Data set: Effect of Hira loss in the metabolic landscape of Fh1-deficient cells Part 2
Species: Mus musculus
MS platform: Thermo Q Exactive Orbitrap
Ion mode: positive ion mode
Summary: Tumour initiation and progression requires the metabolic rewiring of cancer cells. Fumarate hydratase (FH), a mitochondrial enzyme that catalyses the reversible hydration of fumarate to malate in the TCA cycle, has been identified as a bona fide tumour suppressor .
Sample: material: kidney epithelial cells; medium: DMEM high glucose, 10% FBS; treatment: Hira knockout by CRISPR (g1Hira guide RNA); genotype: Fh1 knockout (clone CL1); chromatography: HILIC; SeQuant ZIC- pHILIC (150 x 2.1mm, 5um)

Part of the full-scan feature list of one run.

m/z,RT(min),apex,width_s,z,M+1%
88.076,0.26,4.9e5,10,-,-
98.984,0.28,5.5e5,24,-,-
212.062,0.39,1.2e5,8,-,-
88.076,0.45,5.7e5,9,-,-
98.984,0.58,5.2e5,20,-,-
114.091,0.62,1.0e6,36,-,-
88.076,0.62,5.1e5,8,-,-
275.103,0.73,1.5e5,66,-,-
212.127,0.77,1.3e5,28,-,-
88.076,0.88,5.8e5,18,-,-
212.087,0.96,2.9e5,36,-,-
98.984,0.98,5.4e5,13,-,-
144.982,0.98,4.5e5,65,-,-
461.139,0.98,1.7e5,61,-,-
88.076,1.00,5.5e5,14,-,-
656.252,1.07,2.1e5,61,1,34
146.980,1.09,2.2e5,64,-,-
212.085,1.11,3.4e5,47,-,-
744.510,1.17,1.3e6,10,2,71
762.528,1.17,1.1e6,11,-,-
492.324,1.17,8.6e5,10,-,-
714.503,1.17,7.7e5,10,2,69
878.573,1.17,4.5e5,9,-,-
884.545,1.17,4.0e5,5,-,-
680.480,1.19,1.2e6,6,-,-
802.551,1.19,1.0e6,11,2,73
722.999,1.19,9.8e5,10,-,-
833.064,1.19,9.8e5,10,-,-
739.501,1.19,8.2e5,13,2,88
851.544,1.19,7.7e5,10,2,109
784.027,1.19,6.0e5,6,-,-
716.478,1.19,5.7e5,7,-,-
756.586,1.19,5.5e5,16,-,-
601.403,1.19,5.5e5,13,-,-
840.565,1.19,5.4e5,7,-,-
848.557,1.19,5.2e5,5,-,-
695.472,1.19,5.0e5,5,-,-
812.543,1.19,4.6e5,7,-,-
478.352,1.19,4.1e5,7,-,-
751.029,1.19,4.1e5,9,-,-
820.582,1.19,3.6e5,10,-,-
667.443,1.21,1.3e6,10,2,84
767.024,1.21,1.3e6,9,-,-
740.521,1.21,1.3e6,14,1,50
800.615,1.21,1.3e6,15,1,64
764.556,1.21,1.2e6,14,-,-
726.541,1.21,1.1e6,13,1,46
494.347,1.21,1.0e6,10,-,-
781.040,1.21,1.0e6,10,-,-
761.514,1.21,1.0e6,10,-,-
700.485,1.21,9.8e5,11,-,-
799.522,1.21,9.8e5,11,2,88
678.474,1.21,9.6e5,10,-,-
876.589,1.21,9.2e5,10,2,83
705.450,1.21,9.1e5,10,-,-
84.507,1.21,9.1e5,11,-,-
490.330,1.21,9.0e5,13,-,-
713.948,1.21,8.8e5,7,-,-
691.434,1.21,8.7e5,14,2,68
573.707,1.21,8.6e5,11,3,104
754.572,1.21,8.5e5,14,-,-
673.458,1.21,8.4e5,10,-,-
717.485,1.21,8.2e5,5,-,-
84.395,1.21,8.0e5,13,-,-
846.576,1.21,8.0e5,10,2,78
814.551,1.21,7.9e5,10,-,-
795.055,1.21,7.9e5,5,-,-
559.032,1.21,7.8e5,11,3,71
824.566,1.21,7.7e5,9,2,93
813.539,1.21,7.6e5,6,-,-
661.424,1.21,7.5e5,13,2,89
752.516,1.21,7.5e5,18,-,-
774.544,1.21,7.4e5,14,-,-
664.455,1.21,7.4e5,5,-,-
537.166,1.21,7.1e5,6,-,-
706.454,1.21,7.1e5,11,-,-
770.012,1.21,6.9e5,10,-,-
778.573,1.21,6.9e5,13,-,-
772.541,1.21,6.9e5,5,-,-
821.535,1.21,6.8e5,9,2,90
839.081,1.21,6.7e5,9,-,-
749.476,1.21,6.6e5,9,-,-
544.358,1.21,6.5e5,9,3,86
681.457,1.21,6.4e5,9,-,-
796.535,1.21,6.3e5,9,-,-
822.598,1.21,6.2e5,5,-,-
672.449,1.21,6.0e5,12,-,-
422.326,1.21,5.6e5,7,-,-
868.591,1.21,5.5e5,10,2,130
603.059,1.21,5.3e5,9,-,-
776.555,1.21,5.3e5,12,-,-
87.175,1.21,5.2e5,7,-,-
771.489,1.21,5.2e5,10,-,-
610.406,1.21,5.0e5,9,-,-
775.022,1.21,5.0e5,9,-,-
783.018,1.21,4.8e5,10,-,-
830.577,1.21,4.7e5,5,-,-
84.061,1.21,4.5e5,11,-,-
737.014,1.21,4.1e5,9,-,-
86.952,1.21,4.0e5,5,-,-
87.400,1.24,1.4e6,15,-,-
81.393,1.24,1.4e6,13,-,-
777.507,1.24,1.4e6,10,2,77
755.495,1.24,1.4e6,11,2,103
84.396,1.24,1.3e6,13,-,-
645.429,1.24,1.3e6,7,2,54
742.536,1.24,1.2e6,11,1,61
167.034,1.24,1.2e6,13,-,-
81.170,1.24,1.2e6,14,-,-
703.510,1.24,1.2e6,14,-,-
874.571,1.24,1.2e6,11,1,66
610.184,1.24,1.1e6,9,1,60
722.507,1.24,1.1e6,11,-,-
623.417,1.24,1.0e6,6,2,53
113.132,1.24,1.0e6,11,-,-
536.165,1.24,1.0e6,11,-,-
565.375,1.24,9.2e5,11,2,80
81.506,1.24,9.2e5,14,-,-
816.591,1.24,9.1e5,13,-,-
747.999,1.24,9.0e5,7,-,-
512.343,1.24,8.9e5,9,-,-
87.398,1.24,8.5e5,13,-,-
714.542,1.24,8.3e5,16,-,-
735.461,1.24,7.9e5,9,-,-
625.395,1.24,7.9e5,10,2,74
805.032,1.24,7.5e5,9,-,-
588.717,1.24,7.4e5,9,-,-
84.620,1.24,7.1e5,14,-,-
639.410,1.24,7.0e5,7,-,-
688.526,1.24,7.0e5,16,-,-
831.547,1.24,6.9e5,9,-,-
634.451,1.24,6.9e5,13,-,-
860.615,1.24,6.8e5,11,-,-
882.604,1.24,6.8e5,11,-,-
725.484,1.24,6.7e5,9,2,102
425.363,1.24,6.7e5,14,-,-
703.470,1.24,6.4e5,16,-,-
824.613,1.24,6.1e5,13,-,-
898.602,1.24,6.0e5,7,-,-
87.511,1.24,5.9e5,15,-,-
617.397,1.24,5.8e5,11,3,88
738.502,1.24,5.7e5,10,-,-
793.500,1.24,5.7e5,7,-,-
81.504,1.24,5.6e5,14,-,-
868.641,1.24,4.9e5,10,-,-
81.282,1.24,4.8e5,6,-,-
87.509,1.24,4.2e5,7,-,-
71.085,1.24,4.2e5,9,-,-
84.619,1.24,4.1e5,11,-,-
761.006,1.24,3.6e5,7,-,-
546.400,1.26,1.4e6,10,-,-
673.411,1.26,1.4e6,14,-,-
695.425,1.26,1.3e6,11,-,-
689.558,1.26,1.1e6,15,-,-
590.426,1.26,1.1e6,9,-,-
692.557,1.26,1.1e6,15,1,42
669.421,1.26,1.0e6,13,2,46
743.498,1.26,9.2e5,9,-,-
683.437,1.26,9.1e5,10,2,78
727.463,1.26,7.6e5,13,2,79
468.316,1.26,7.2e5,15,-,-
261.148,1.26,6.9e5,11,-,-
759.026,1.26,6.9e5,11,-,-
764.523,1.26,6.9e5,16,1,72
81.169,1.26,6.8e5,11,-,-
792.025,1.26,6.3e5,6,-,-
726.502,1.26,6.2e5,16,-,-
125.000,1.26,6.0e5,18,-,-
856.583,1.26,5.8e5,9,-,-
676.491,1.26,5.6e5,19,-,-
862.630,1.26,5.6e5,13,-,-
438.379,1.26,5.5e5,20,-,-
873.557,1.26,5.4e5,10,2,89
699.471,1.26,5.1e5,6,-,-
843.546,1.26,5.1e5,6,-,-
663.453,1.26,4.9e5,9,-,-
78.280,1.26,4.2e5,11,-,-
526.431,1.26,4.2e5,5,-,-
713.448,1.28,8.6e5,14,-,-
647.409,1.28,8.4e5,13,2,97
765.560,1.28,7.7e5,14,-,-
527.661,1.28,7.5e5,9,3,128
557.011,1.28,7.2e5,13,-,-
121.028,1.28,6.9e5,14,-,-
482.405,1.28,5.8e5,13,-,-
804.487,1.28,5.0e5,10,-,-
603.383,1.28,4.6e5,10,-,-
414.321,1.30,1.4e6,16,1,37
760.462,1.30,1.1e6,15,2,83
512.985,1.30,1.1e6,11,3,83
330.246,1.30,9.2e5,15,-,-
654.441,1.30,7.6e5,9,-,-
692.521,1.30,7.4e5,15,-,-
650.439,1.30,6.2e5,13,-,-
723.513,1.30,5.7e5,16,-,-
432.368,1.30,4.9e5,7,-,-
436.400,1.32,1.0e6,16,-,-
417.357,1.32,9.9e5,13,-,-
406.353,1.32,7.1e5,18,-,-
635.372,1.32,7.0e5,13,-,-
